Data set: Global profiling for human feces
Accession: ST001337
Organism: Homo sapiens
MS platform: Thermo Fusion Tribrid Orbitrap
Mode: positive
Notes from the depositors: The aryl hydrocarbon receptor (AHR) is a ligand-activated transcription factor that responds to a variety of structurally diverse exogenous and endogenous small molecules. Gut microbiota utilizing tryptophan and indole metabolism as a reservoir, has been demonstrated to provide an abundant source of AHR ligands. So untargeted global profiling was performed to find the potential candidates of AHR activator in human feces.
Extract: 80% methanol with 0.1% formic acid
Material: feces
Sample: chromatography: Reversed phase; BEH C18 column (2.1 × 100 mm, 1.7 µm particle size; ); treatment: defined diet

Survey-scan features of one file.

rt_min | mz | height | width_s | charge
4.53 | 122.0603 | 2.2e5 | 211 | -
4.53 | 306.1449 | 1.8e5 | 10 | -
4.53 | 90.5262 | 1.3e5 | 37 | -
4.53 | 187.1806 | 1.1e5 | 7 | -
4.53 | 245.1285 | 1.0e5 | 8 | -
4.53 | 361.1758 | 1.0e5 | 14 | -
4.53 | 418.2648 | 1.0e5 | 7 | -
4.55 | 318.2024 | 3.0e5 | 7 | -
4.55 | 211.1693 | 2.1e5 | 7 | -
4.55 | 206.0812 | 1.9e5 | 13 | -
4.55 | 360.2130 | 1.9e5 | 7 | -
4.55 | 201.1234 | 1.3e5 | 8 | -
4.55 | 236.1646 | 1.2e5 | 7 | -
4.55 | 219.0653 | 9.6e4 | 33 | -
4.55 | 215.1027 | 9.4e4 | 23 | -
4.57 | 347.1238 | 1.4e6 | 5 | -
4.57 | 348.1078 | 3.9e5 | 5 | -
4.57 | 349.1759 | 2.9e5 | 7 | -
4.57 | 269.1496 | 2.5e5 | 8 | -
4.57 | 324.1442 | 2.0e5 | 18 | -
4.57 | 276.1231 | 1.6e5 | 17 | -
4.57 | 223.1078 | 1.4e5 | 9 | -
4.57 | 234.1701 | 1.4e5 | 9 | -
4.57 | 315.1339 | 1.1e5 | 6 | -
4.57 | 283.1288 | 9.5e4 | 11 | -
4.59 | 245.0955 | 6.3e5 | 5 | -
4.59 | 164.0707 | 5.1e5 | 11 | -
4.59 | 377.1459 | 3.8e5 | 5 | -
4.59 | 224.1282 | 3.1e5 | 7 | -
4.59 | 227.0849 | 2.2e5 | 5 | -
4.59 | 287.1602 | 1.8e5 | 8 | -
4.59 | 332.2180 | 1.8e5 | 11 | -
4.59 | 256.0639 | 1.7e5 | 6 | -
4.59 | 315.1550 | 1.5e5 | 8 | -
4.59 | 293.1497 | 1.3e5 | 27 | -
4.59 | 242.1388 | 1.2e5 | 8 | -
4.59 | 308.1685 | 1.2e5 | 11 | -
4.59 | 289.1547 | 1.2e5 | 13 | -
4.59 | 99.0807 | 1.0e5 | 19 | -
4.59 | 261.0758 | 9.7e4 | 11 | -
